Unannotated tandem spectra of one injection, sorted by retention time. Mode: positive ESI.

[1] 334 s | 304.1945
121.1041 : 22
156.9455 : 30
172.8871 : 28
176.9169 : 22
201.1265 : 6
212.2385 : 100
213.2459 : 34
228.1624 : 3
287.2040 : 23

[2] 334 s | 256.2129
103.0752 : 58
121.0209 : 100
199.9202 : 76

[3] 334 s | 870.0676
105.0353 : 36
117.0710 : 40
131.0742 : 33
135.0042 : 34
136.0728 : 100
145.0688 : 42
147.0894 : 36
172.0821 : 40
177.0538 : 43
185.1536 : 40
197.1027 : 33
222.1108 : 40
235.1559 : 36
254.1285 : 40
271.0520 : 37
302.1359 : 40
311.9182 : 36
332.9437 : 35
557.2411 : 33
591.2303 : 40
718.1945 : 33
754.7306 : 36

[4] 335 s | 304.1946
107.9632 : 22
158.9290 : 20
159.8587 : 3
200.9346 : 25
212.2361 : 100
213.2403 : 24
214.8768 : 9
245.8957 : 18
302.1951 : 19

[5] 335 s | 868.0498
136.0764 : 100
150.0856 : 58
181.0654 : 45
189.0834 : 63
197.1269 : 54
211.1037 : 42
211.1586 : 42
217.1291 : 49
226.9629 : 58
254.1262 : 53
255.1194 : 42
263.1448 : 41
282.1004 : 41
300.1193 : 49
302.1328 : 42
309.1369 : 40
323.8334 : 50
345.1652 : 41
391.1559 : 45
417.9411 : 41
453.8351 : 41
825.4307 : 46

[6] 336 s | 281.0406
105.0689 : 49
106.0690 : 28
133.0632 : 100
134.0739 : 35
182.9800 : 9
212.8802 : 29
236.0658 : 14
237.0791 : 36
250.0900 : 33

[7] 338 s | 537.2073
96.9575 : 56
107.0533 : 67
135.0021 : 92
135.9936 : 67
175.1348 : 62
183.9102 : 100
255.1929 : 94
255.8961 : 52
257.0595 : 65
273.0352 : 75
293.0012 : 85
314.8854 : 52
343.1166 : 54
343.2788 : 81
365.0948 : 71
378.4566 : 54
398.9615 : 69
415.3215 : 69
419.8849 : 67
534.1870 : 69
535.0015 : 71
535.2777 : 62

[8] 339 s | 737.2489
107.9695 : 74
124.9876 : 41
128.9538 : 100
154.9698 : 41
207.0664 : 50
213.0227 : 35
294.9394 : 48
342.8844 : 38
360.8669 : 55
368.2657 : 39
400.8161 : 38
438.2127 : 52
444.1447 : 43
464.8158 : 38
503.3082 : 38
522.7306 : 44
537.3934 : 37
545.7536 : 44
565.1118 : 48
599.7043 : 40
652.0997 : 36
735.4843 : 94

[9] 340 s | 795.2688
227.1102 : 96
253.1842 : 69
276.9229 : 84
342.1623 : 61
358.8732 : 65
372.1639 : 82
389.2536 : 67
409.2188 : 80
414.7902 : 59
463.2544 : 78
470.8461 : 80
490.7100 : 63
562.5257 : 82
594.0879 : 82
594.7915 : 69
622.0310 : 59
679.4286 : 61
687.0082 : 63
693.6651 : 80
717.9020 : 65
762.3234 : 63
793.5640 : 100

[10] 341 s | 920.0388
229.9251 : 34
247.9331 : 28
263.2162 : 28
266.9297 : 28
283.1879 : 32
321.9274 : 45
340.9347 : 27
341.9267 : 29
429.1812 : 28
453.9390 : 46
458.9337 : 28
514.2045 : 27
565.9664 : 100
592.8273 : 35
602.2754 : 28
635.2496 : 38
660.4357 : 31
677.9610 : 58
678.9827 : 50
789.9880 : 64
790.9984 : 44
909.0641 : 39

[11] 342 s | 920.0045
128.9614 : 21
133.9774 : 21
223.9091 : 24
250.9196 : 23
263.8655 : 22
287.9907 : 22
321.9275 : 35
322.9318 : 25
341.9359 : 23
342.9394 : 22
368.9761 : 41
409.3198 : 25
453.9643 : 21
545.9575 : 30
566.9783 : 22
587.9668 : 28
657.9696 : 31
670.9572 : 26
677.9676 : 47
790.0006 : 100
790.9757 : 39
792.9526 : 25

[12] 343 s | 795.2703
239.9130 : 80
311.1210 : 69
317.1707 : 92
322.0775 : 63
326.9031 : 61
374.8755 : 61
392.9374 : 65
425.9914 : 59
433.8362 : 94
468.8441 : 63
471.7791 : 100
493.2524 : 71
502.8107 : 61
537.3837 : 61
568.7261 : 69
613.0144 : 78
709.2728 : 59
710.0574 : 65
724.9741 : 65
758.6017 : 84
765.6952 : 80
792.5961 : 74

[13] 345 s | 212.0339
128.0501 : 10
130.0620 : 30
132.8688 : 11
145.0567 : 11
151.0547 : 16
152.0636 : 47
154.0662 : 100
154.0868 : 14
167.0721 : 30
168.0785 : 35
168.1982 : 11
169.0855 : 17
170.0748 : 11
170.0982 : 10
178.0610 : 20
179.0329 : 13
179.0703 : 16
180.0797 : 96
181.0834 : 31
182.0602 : 48
196.0759 : 80
197.0817 : 87

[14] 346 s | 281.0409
105.0689 : 12
107.0880 : 39
115.0575 : 41
133.0662 : 100
134.9601 : 44
163.1135 : 44
172.9524 : 55
183.9637 : 29
184.0771 : 13

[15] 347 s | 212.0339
109.9158 : 29
152.0609 : 35
153.0675 : 26
153.1069 : 37
154.0637 : 73
155.0735 : 29
161.8958 : 35
165.0691 : 31
167.0547 : 30
167.0754 : 29
168.0810 : 58
169.0834 : 33
171.0704 : 37
178.0676 : 21
179.0729 : 26
180.0788 : 83
181.0840 : 35
182.0871 : 31
184.1177 : 29
195.0980 : 35
196.0764 : 100
197.0846 : 62

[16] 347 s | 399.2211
123.9858 : 5
132.9377 : 14
132.9813 : 52
136.9210 : 35
219.9509 : 50
225.0777 : 27
230.9168 : 47
241.1442 : 41
245.0885 : 28
251.1610 : 37
261.1885 : 46
284.1431 : 48
285.1567 : 40
296.2932 : 100
297.3122 : 33
306.1068 : 39
360.1027 : 62
379.3157 : 36

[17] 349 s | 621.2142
146.9615 : 100
216.0425 : 64
218.9748 : 88
241.1351 : 84
266.8610 : 84
287.1568 : 84
289.1603 : 84
293.1370 : 78
330.9782 : 66
333.2597 : 78
338.0876 : 68
370.1045 : 78
385.1215 : 80
400.8513 : 58
413.6919 : 74
419.8027 : 78
477.1719 : 50
520.3163 : 66
521.1793 : 62
537.4017 : 74
548.2011 : 80
598.1739 : 62

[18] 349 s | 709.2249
209.9284 : 51
217.0324 : 41
231.9070 : 44
238.1005 : 53
269.8606 : 53
288.8118 : 58
319.2759 : 76
329.2461 : 51
343.1382 : 47
366.9066 : 45
423.1942 : 41
441.2044 : 46
449.1284 : 50
499.8692 : 53
532.5038 : 62
541.9236 : 46
566.1514 : 50
613.4921 : 67
663.4509 : 42
705.7413 : 44
707.3687 : 49
707.4871 : 100

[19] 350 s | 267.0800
95.0909 : 17
98.9858 : 100
128.0724 : 6
152.8806 : 13
168.1365 : 7
172.1030 : 7
197.1104 : 13
260.1669 : 10

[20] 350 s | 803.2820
95.0135 : 31
124.0059 : 42
142.1092 : 34
180.0652 : 37
250.1812 : 29
286.9612 : 36
289.1468 : 28
292.2177 : 28
312.9595 : 45
335.9027 : 38
364.9307 : 41
389.0450 : 28
411.8562 : 33
422.1385 : 41
479.2567 : 38
482.1061 : 32
537.3937 : 89
538.3911 : 100
559.8517 : 30
560.2521 : 32
566.2320 : 30
725.8260 : 40

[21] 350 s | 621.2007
174.0510 : 49
240.9683 : 75
256.0262 : 100
261.8582 : 51
311.1243 : 83
324.8801 : 58
352.8805 : 77
356.1107 : 62
379.3044 : 72
414.9073 : 79
417.1522 : 81
419.1994 : 62
426.0486 : 57
429.1394 : 81
468.1890 : 66
498.1264 : 74
537.3557 : 53
539.3969 : 55
547.3347 : 51
555.2791 : 62
578.3396 : 62
599.2258 : 55

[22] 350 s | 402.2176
102.0936 : 21
158.9265 : 19
181.1833 : 11
250.1466 : 15
255.0368 : 14
265.7276 : 14
272.0556 : 4
282.8092 : 17
283.2614 : 100
284.1429 : 21
284.2700 : 18
285.1973 : 17
285.3486 : 6
297.2884 : 14
302.0118 : 5
310.2087 : 22
317.1776 : 16
345.1874 : 9
349.2930 : 10

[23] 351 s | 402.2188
114.9274 : 14
118.1069 : 20
119.0931 : 19
135.1268 : 7
149.1848 : 5
152.9494 : 20
164.9209 : 17
166.0295 : 19
235.0301 : 12
256.0198 : 13
283.2609 : 100
283.7203 : 4
283.9516 : 4
284.2711 : 28
285.0527 : 4
286.2368 : 11
286.8129 : 7
297.9270 : 13

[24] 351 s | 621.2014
133.9816 : 84
168.9504 : 100
245.8339 : 54
262.8963 : 63
273.8905 : 51
287.1871 : 44
313.1848 : 46
349.7543 : 49
357.1674 : 91
361.1612 : 63
389.1785 : 53
392.1800 : 74
412.8867 : 81
413.1820 : 58
443.1421 : 42
447.2870 : 74
453.4197 : 82
489.1674 : 44
527.2900 : 70
539.3644 : 44
548.2010 : 42
577.3444 : 40

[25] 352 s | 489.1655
120.9421 : 89
128.9523 : 55
145.1359 : 70
156.0939 : 85
232.8505 : 45
233.0479 : 53
236.9900 : 83
263.2287 : 68
280.8511 : 66
291.0212 : 60
309.2068 : 66
335.0423 : 57
362.7818 : 58
375.1449 : 75
401.1756 : 100
418.1526 : 79
419.1776 : 68
421.1248 : 60
428.2986 : 72
450.2424 : 92
454.4500 : 57
487.3334 : 64

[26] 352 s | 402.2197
102.0914 : 14
179.0383 : 12
211.1210 : 13
231.8493 : 12
233.0236 : 12
233.2059 : 9
283.2628 : 100
284.2635 : 26
287.1601 : 8
353.1421 : 10
363.2103 : 2
398.1740 : 7

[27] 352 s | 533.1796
114.0564 : 100
131.9826 : 8
177.0307 : 64
190.9229 : 78
194.9285 : 63
216.1887 : 44
222.8588 : 42
237.0543 : 85
250.9939 : 51
278.0364 : 17
353.1908 : 54
367.3298 : 34
375.9124 : 14
470.0424 : 95
472.8643 : 69
521.5927 : 76
529.2377 : 44

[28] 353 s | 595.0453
107.9693 : 77
149.0268 : 52
164.9311 : 64
220.9850 : 66
235.0881 : 82
275.0907 : 43
321.1725 : 59
331.1447 : 43
349.1999 : 56
361.1706 : 90
367.2611 : 44
376.8469 : 62
378.8819 : 61
389.7479 : 52
414.8585 : 51
436.8589 : 100
473.3275 : 46
509.1765 : 54
513.0912 : 82
522.8479 : 48
551.1172 : 41
573.3437 : 89

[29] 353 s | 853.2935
189.1943 : 84
256.8867 : 100
256.9696 : 80
291.1978 : 59
302.9428 : 73
352.9365 : 86
386.9084 : 61
389.9798 : 78
428.1297 : 57
441.9278 : 73
446.8787 : 63
451.9460 : 69
474.8876 : 88
483.0066 : 82
538.3848 : 80
572.9768 : 98
576.7514 : 90
603.7162 : 59
621.3997 : 61
639.0215 : 69
748.2214 : 76
808.0032 : 80

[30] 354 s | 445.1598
186.0130 : 80
245.1758 : 88
324.3206 : 98
349.7282 : 100
350.1378 : 18
357.1517 : 67
363.1686 : 65
383.1670 : 65
407.6821 : 80
421.1943 : 96
423.4151 : 73
437.1876 : 73
442.3637 : 59

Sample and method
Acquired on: maXis
Run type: standard
Method: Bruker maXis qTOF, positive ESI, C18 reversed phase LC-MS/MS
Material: natural product library compound MLS000697746
Study: NIH Natural Products Library
MassIVE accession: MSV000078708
